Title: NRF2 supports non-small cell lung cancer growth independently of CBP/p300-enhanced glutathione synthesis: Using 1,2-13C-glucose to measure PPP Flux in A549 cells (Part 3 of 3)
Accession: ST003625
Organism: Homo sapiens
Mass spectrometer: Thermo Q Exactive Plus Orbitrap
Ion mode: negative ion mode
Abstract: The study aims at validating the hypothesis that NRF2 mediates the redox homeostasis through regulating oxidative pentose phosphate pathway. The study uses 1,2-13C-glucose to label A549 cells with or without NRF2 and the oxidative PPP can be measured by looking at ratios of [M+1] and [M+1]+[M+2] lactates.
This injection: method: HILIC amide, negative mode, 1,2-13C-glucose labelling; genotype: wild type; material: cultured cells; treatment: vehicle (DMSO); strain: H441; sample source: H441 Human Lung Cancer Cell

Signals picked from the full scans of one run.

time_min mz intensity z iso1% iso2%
0.98 240.876 4.7e5 - - -
0.98 381.735 3.5e5 - - -
0.99 294.800 3.4e6 1 5 48
0.99 292.802 2.4e6 1 8 -
0.99 327.810 4.0e5 - - -
0.99 213.186 3.9e5 - - -
0.99 178.873 3.8e5 - - -
0.99 213.022 3.8e5 - - -
0.99 385.731 3.1e5 - - -
0.99 437.197 3.1e5 - - -
0.99 339.904 3.9e6 - - -
0.99 426.839 1.3e6 - - -
0.99 207.012 7.5e5 1 14 17
0.99 204.872 6.1e5 - - -
0.99 383.733 4.9e5 - - -
0.99 179.034 4.5e5 - - -
0.99 180.871 3.7e5 - - -
0.99 91.029 4.0e5 - - -
1.00 199.170 5.0e5 - - -
1.00 198.113 3.5e5 - - -
1.00 181.991 5.4e5 - - -
1.01 61.017 4.9e6 - - -
1.01 61.987 4.7e6 - - -
1.01 128.996 5.2e5 - - -
1.01 91.938 3.1e5 - - -
1.02 185.027 5.3e5 - - -
1.02 119.975 1.4e6 - - -
1.02 370.916 3.3e5 - - -
1.02 165.040 3.3e6 1 5 6
1.02 65.013 2.9e6 1 3 -
1.02 225.062 8.0e5 - - -
1.02 315.229 4.6e5 1 23 -
1.02 166.040 4.0e5 - - -
1.03 199.006 2.6e6 1 8 5
1.03 68.013 5.0e5 - - -
1.03 159.065 3.9e6 1 9 -
1.03 127.000 1.0e6 - - -
1.03 152.985 4.3e5 - - -
1.04 82.953 2.1e6 - - -
1.04 121.028 9.6e5 1 9 -
1.04 137.023 7.3e5 - - -
1.04 347.044 4.3e5 - - -
1.04 415.282 1.2e6 1 26 -
1.04 401.078 6.7e5 - - -
1.04 132.867 4.4e5 - - -
1.05 447.135 1.3e6 1 22 -
1.05 418.256 1.3e6 1 27 -
1.05 248.080 7.1e5 - - -
1.05 391.237 5.0e5 - - -
1.05 323.234 3.8e5 1 20 -
1.05 269.140 3.3e5 - - -
1.05 293.176 1.5e6 1 21 -
1.05 153.981 1.2e6 - - -
1.05 242.150 7.4e5 1 12 -
1.05 248.041 3.7e5 - - -
1.06 200.049 1.3e6 1 10 -
1.06 228.045 6.1e5 1 15 -
1.06 291.041 4.0e5 - - -
1.06 171.011 3.9e5 - - -
1.06 174.022 1.3e6 - - -
1.06 96.959 1.1e6 - - -
1.06 82.953 3.1e6 - - -
1.06 157.123 2.2e6 1 9 -
1.07 84.950 1.2e6 - - -
1.07 165.019 6.9e5 - - -
1.07 167.931 4.3e5 - - -
1.07 99.019 3.6e5 - - -
1.07 180.033 9.6e5 - - -
1.07 155.070 3.3e5 - - -
1.08 143.107 6.8e5 1 9 -
1.08 148.906 4.4e5 - - -
1.08 248.846 3.1e5 - - -
1.08 194.082 1.2e6 1 13 -
1.08 311.127 3.9e5 1 13 -
1.09 143.070 4.8e5 - - -
1.10 179.034 4.2e5 1 19 -
1.10 297.147 9.5e5 1 15 -
1.10 148.905 4.6e5 - - -
1.10 97.039 3.1e5 - - -
1.11 289.959 3.7e5 - - -
1.11 209.949 3.1e5 - - -
1.11 65.013 3.1e6 - - -
1.11 134.894 2.9e6 - - -
1.11 204.981 2.4e6 1 7 5
1.11 221.082 4.3e5 1 13 -
1.12 170.118 1.1e6 1 11 -
1.12 130.938 5.2e5 - - -
1.12 115.002 5.1e6 1 6 -
1.12 401.266 3.4e6 1 23 -
1.12 134.894 2.9e6 - - -
1.12 129.018 2.0e6 1 5 -
1.12 128.941 1.7e6 - - -
1.12 110.975 1.7e6 - - -
1.12 136.891 9.1e5 - - -
1.12 115.920 8.4e5 - - -
1.12 129.055 7.8e5 - - -
1.12 162.913 7.2e5 1 13 -
1.12 85.028 5.6e5 - - -
1.12 148.905 5.3e5 - - -
1.12 453.228 3.8e5 1 33 -
1.12 135.894 3.3e5 - - -
1.12 291.041 3.2e5 - - -
1.13 71.013 1.2e6 1 5 -
1.13 248.894 6.9e5 - - -
1.13 182.045 5.4e5 - - -
1.13 319.126 3.7e5 - - -
1.13 243.899 3.5e5 - - -
1.13 250.892 3.2e5 - - -
1.13 159.918 3.1e5 - - -
1.14 353.049 1.7e6 1 23 5
1.14 560.876 1.1e6 1 7 51
1.14 589.382 5.1e5 - - -
1.14 200.129 3.7e5 - - -
1.14 213.124 1.3e6 1 13 -
1.14 406.256 6.6e5 1 20 -
1.14 233.114 3.4e5 - - -
1.14 390.225 4.4e6 1 18 3
1.14 253.144 3.2e5 - - -
1.15 147.946 1.3e6 - - -
1.15 150.920 8.3e5 - - -
1.15 387.250 7.2e5 1 30 -
1.15 152.918 4.5e5 - - -
1.15 239.032 3.8e5 - - -
1.15 239.854 3.1e5 - - -
1.15 61.017 4.6e6 - - -
1.15 722.513 3.6e5 - - -
1.15 199.133 3.1e5 - - -
1.16 575.366 4.3e6 1 31 7
1.16 346.872 1.3e6 - - -
1.16 818.592 8.4e5 1 50 29
1.16 437.802 8.4e5 - - -
1.16 117.045 5.1e5 - - -
1.16 572.392 3.3e5 1 32 -
1.16 427.245 3.2e5 1 34 -
1.16 408.235 3.1e5 - - -
1.17 256.119 1.6e6 - - -
1.17 303.765 6.1e5 - - -
1.17 439.800 3.4e5 - - -
1.17 435.805 6.1e5 - - -
1.17 305.763 3.9e5 - - -
1.17 348.870 9.6e5 - - -
1.17 790.562 4.8e5 1 49 -
1.17 301.767 4.0e5 - - -
1.18 217.988 7.1e5 - - -
1.18 61.985 4.3e5 - - -
1.18 219.986 3.4e5 - - -
1.18 447.282 1.1e6 1 25 -
1.18 447.246 1.1e6 1 23 -
1.18 376.209 3.6e5 - - -
1.19 577.382 4.0e5 1 31 -
1.19 312.731 3.9e5 - - -
1.19 263.046 3.1e5 - - -
1.19 700.529 3.1e5 1 49 -
1.19 130.058 4.2e6 1 12 -
1.19 561.351 8.9e5 1 29 -
1.19 95.951 7.6e5 - - -
1.19 200.049 5.7e5 - - -
1.19 112.954 4.3e5 - - -
1.20 418.220 7.5e5 1 20 -
1.20 764.547 4.8e5 1 53 48
1.20 61.971 3.7e5 - - -
1.20 68.013 3.4e5 - - -
1.21 742.540 3.5e5 1 60 -
1.21 462.246 3.2e5 - - -
1.21 714.509 3.0e5 1 48 -
1.21 133.991 2.3e6 1 4 5
1.21 285.126 2.1e6 1 17 -
1.21 147.946 1.3e6 - - -
1.21 267.091 7.0e5 - - -
1.21 348.122 6.0e5 - - -
1.21 185.118 5.7e5 - - -
1.21 237.062 4.8e5 - - -
1.21 716.524 4.5e5 1 45 21
1.22 171.102 8.8e5 - - -
1.22 265.075 7.6e5 - - -
1.22 154.993 4.9e5 - - -
1.22 434.251 3.6e5 - - -
1.22 463.278 3.4e5 - - -
1.22 392.241 2.3e6 1 21 -
1.22 396.087 1.3e6 1 20 -
1.22 94.994 7.4e5 - - -
1.22 436.173 3.9e5 - - -
1.22 145.050 3.2e5 - - -
1.23 289.102 2.3e6 1 14 -
1.23 242.176 2.2e6 1 15 -
1.23 173.118 2.1e6 1 11 -
1.23 297.134 1.4e6 1 19 -
1.23 199.145 1.2e6 1 9 -
1.23 389.266 9.9e5 1 18 -
1.23 185.045 6.6e5 - - -
1.23 357.156 6.2e5 - - -
1.23 215.014 4.4e5 - - -
1.23 462.283 4.4e5 - - -
1.23 604.393 3.2e5 - - -
1.23 115.039 5.0e6 1 4 3
1.23 214.832 2.8e6 - - -
1.23 212.834 2.6e6 - - -
1.23 619.393 1.7e6 1 36 8
1.23 761.582 1.6e6 1 43 26
1.23 556.397 1.5e6 1 41 7
1.23 433.267 1.5e6 1 22 -
1.23 216.830 1.1e6 - - -
1.23 245.150 8.8e5 - - -
1.23 528.273 6.6e5 1 31 -
1.23 399.287 5.9e5 1 28 -
1.23 223.798 5.7e5 - - -
1.23 430.292 5.1e5 - - -
1.23 225.124 4.2e5 - - -
1.23 225.796 3.5e5 - - -
1.23 314.729 3.4e5 - - -
1.23 506.289 3.3e5 - - -
1.23 443.171 3.3e5 - - -
1.23 255.114 3.2e5 - - -
1.23 339.173 3.2e5 - - -
1.24 123.901 4.8e6 - - -
1.24 125.899 1.6e6 - - -
1.24 121.040 1.3e6 - - -
1.24 448.267 5.6e5 - - -
1.24 385.271 5.4e5 - - -
1.24 510.355 5.0e5 1 26 -
1.24 221.800 4.1e5 - - -
1.24 157.086 4.1e5 - - -
1.24 573.351 3.8e5 1 39 -
1.24 149.000 3.2e5 - - -
1.24 307.112 1.1e6 - - -
1.24 321.142 3.8e5 - - -
1.24 385.235 3.6e5 - - -
1.24 582.378 3.6e5 - - -
1.25 134.894 1.8e6 - - -
1.25 419.251 1.0e6 1 22 -
1.25 370.108 6.7e5 1 16 -
1.25 136.891 5.9e5 - - -
1.25 60.017 4.1e5 - - -
1.25 148.906 3.9e5 - - -
1.25 95.024 3.6e5 - - -
1.25 91.938 3.2e5 - - -
1.25 127.896 6.2e5 - - -
1.25 422.251 3.4e5 - - -
1.26 449.261 4.4e5 1 17 -
1.26 425.124 4.4e5 1 20 -
1.26 330.032 3.1e5 - - -
1.26 146.965 3.0e6 - - -
1.26 605.377 1.3e6 1 32 -
1.26 187.060 3.7e6 1 9 -
1.26 554.347 4.6e5 1 33 -
1.27 147.946 1.4e6 - - -
1.27 127.000 8.3e5 - - -
1.27 408.164 5.0e5 - - -
1.27 214.108 2.3e6 1 12 -
1.27 542.381 1.8e6 1 33 7
1.27 125.060 9.0e5 - - -
1.27 186.113 7.6e5 1 12 -
1.27 238.877 7.4e5 - - -
1.27 132.867 4.8e5 - - -
1.27 355.224 3.1e5 1 25 -
1.28 136.990 1.0e6 - - -
1.28 89.940 6.3e5 - - -
1.29 139.998 6.2e5 - - -
1.29 232.924 3.2e5 - - -
1.29 172.957 7.8e5 - - -
1.30 208.934 3.1e5 - - -
1.30 155.001 2.0e6 - - -
1.30 119.034 3.7e5 - - -
1.31 181.013 7.5e5 - - -
1.31 339.229 6.2e5 - - -
1.31 347.044 5.1e5 - - -
1.31 131.034 4.3e5 - - -
1.31 87.007 3.9e5 - - -
1.31 434.251 3.6e6 1 21 3
1.31 82.953 6.4e5 - - -
1.31 407.232 5.2e5 1 22 33
1.32 65.013 2.7e6 1 3 -
1.32 173.045 1.6e6 1 9 -
1.32 471.181 6.6e5 1 29 -
1.32 179.055 5.3e5 - - -
1.32 148.906 4.5e5 - - -
1.32 239.077 3.5e5 - - -
1.33 194.905 9.2e5 - - -
1.34 80.916 1.9e6 - - -
1.34 78.918 1.8e6 - - -
1.34 140.985 6.5e5 - - -
1.35 121.028 1.1e6 - - -
1.35 119.016 9.2e5 - - -
1.36 165.894 6.0e5 - - -
1.36 148.906 3.4e5 - - -
1.36 252.884 3.6e5 - - -
1.37 121.028 1.4e6 - - -
1.37 163.896 6.5e5 - - -
1.37 453.179 4.5e6 1 23 3
1.37 167.851 3.9e6 - - -
1.37 171.847 1.7e6 - - -
1.37 258.782 1.7e6 - - -
1.37 260.780 8.9e5 - - -
1.37 256.784 8.5e5 - - -
1.37 254.882 3.3e5 - - -
1.38 452.185 9.8e5 - - -
1.38 148.906 3.6e5 - - -
1.38 248.846 3.2e5 - - -
1.39 146.907 7.0e5 - - -
1.39 182.824 8.9e5 - - -
1.40 392.819 1.9e6 - - -
1.40 65.013 1.9e6 1 6 -
1.40 390.821 1.4e6 - - -
1.40 112.998 1.4e6 1 6 -
1.40 394.817 6.0e5 - - -
1.40 313.696 5.0e5 - - -
1.40 315.694 3.1e5 - - -
1.40 155.001 2.2e6 - - -
1.40 181.841 8.2e5 1 8 -
1.40 224.763 6.5e5 - - -
1.40 311.698 5.0e5 - - -
1.41 179.843 8.4e5 - - -
1.41 184.822 4.4e5 - - -
1.41 264.945 3.9e5 - - -
1.41 220.766 3.7e5 - - -
1.41 176.849 3.7e5 - - -
1.42 65.013 2.2e6 - - -
1.42 222.764 8.2e5 - - -
1.42 99.019 3.1e5 - - -
1.43 134.894 1.4e6 - - -
1.44 451.181 4.9e6 - - -
1.44 297.280 3.1e5 1 27 -
1.44 168.998 7.6e5 - - -
1.46 235.061 3.1e5 - - -
1.46 303.681 8.9e5 - - -
1.47 301.683 6.7e5 - - -
1.47 624.305 5.1e5 1 34 -
1.47 249.100 3.3e5 - - -
1.47 305.679 4.2e5 - - -
1.47 301.889 3.2e5 - - -
1.48 121.028 2.1e6 - - -
1.50 134.894 1.9e6 - - -
1.50 65.013 2.2e6 1 4 -
1.50 622.308 5.4e5 1 34 -
1.51 61.987 2.8e6 - - -
1.51 214.144 2.7e6 1 12 -
1.51 99.044 6.7e5 - - -
1.51 136.891 5.8e5 - - -
1.51 134.894 1.7e6 - - -
1.53 116.933 3.7e6 - - -
1.53 121.028 1.6e6 - - -
1.54 65.013 2.1e6 - - -
1.54 249.099 3.3e5 - - -
1.54 434.251 1.7e6 - - -
1.54 471.181 6.2e5 1 33 -
1.54 60.019 3.7e5 - - -
1.55 117.928 1.0e6 - - -
1.55 435.255 3.5e5 - - -
1.56 112.984 5.9e5 - - -
1.56 115.039 4.6e5 - - -
1.56 761.582 3.8e5 - - -
1.57 166.050 2.9e6 1 8 -
1.57 127.000 9.0e5 - - -
1.58 542.381 1.3e6 1 33 7
1.58 307.112 4.9e5 - - -
1.58 125.899 4.6e5 - - -
1.58 605.377 3.8e5 1 37 -
1.58 127.039 3.7e5 - - -
1.58 61.017 5.1e6 - - -
1.58 131.034 9.8e5 - - -
1.59 172.957 6.4e5 - - -
1.59 193.014 3.6e5 - - -
1.59 241.084 3.5e5 - - -
1.59 116.933 3.1e6 - - -
1.59 111.019 1.0e6 - - -
1.60 115.014 1.0e6 - - -
1.60 420.235 4.1e5 - - -
1.60 155.001 1.9e6 - - -
1.61 65.013 2.1e6 - - -
1.61 123.901 1.5e6 - - -
1.61 90.018 3.2e6 - - -
1.61 157.050 5.4e5 - - -
1.62 115.014 1.6e6 - - -
1.62 87.044 1.4e6 - - -
1.62 357.240 1.2e6 1 21 -
1.62 65.013 2.0e6 - - -
1.62 133.041 4.4e5 - - -
1.62 139.014 3.1e5 - - -
1.63 89.051 4.6e5 - - -
1.63 89.014 1.4e6 - - -
1.63 146.907 6.8e5 - - -
1.64 116.933 3.1e6 - - -
1.65 135.970 8.4e5 - - -
1.65 125.899 5.4e5 - - -
1.66 181.013 1.2e6 - - -
1.66 84.950 3.1e5 - - -
1.67 61.017 5.0e6 - - -
1.68 89.014 3.8e6 1 10 -
1.68 148.906 3.1e5 - - -
1.68 116.933 3.0e6 - - -
1.68 146.965 2.0e6 - - -
1.68 65.013 1.9e6 - - -
1.69 137.986 5.8e5 - - -
1.70 101.023 3.9e5 - - -
1.71 87.008 4.5e6 - - -
1.71 89.990 4.4e5 - - -
1.71 248.846 3.5e5 - - -
1.71 175.107 3.2e5 - - -
1.71 174.996 7.1e5 - - -
1.71 94.979 1.7e6 - - -
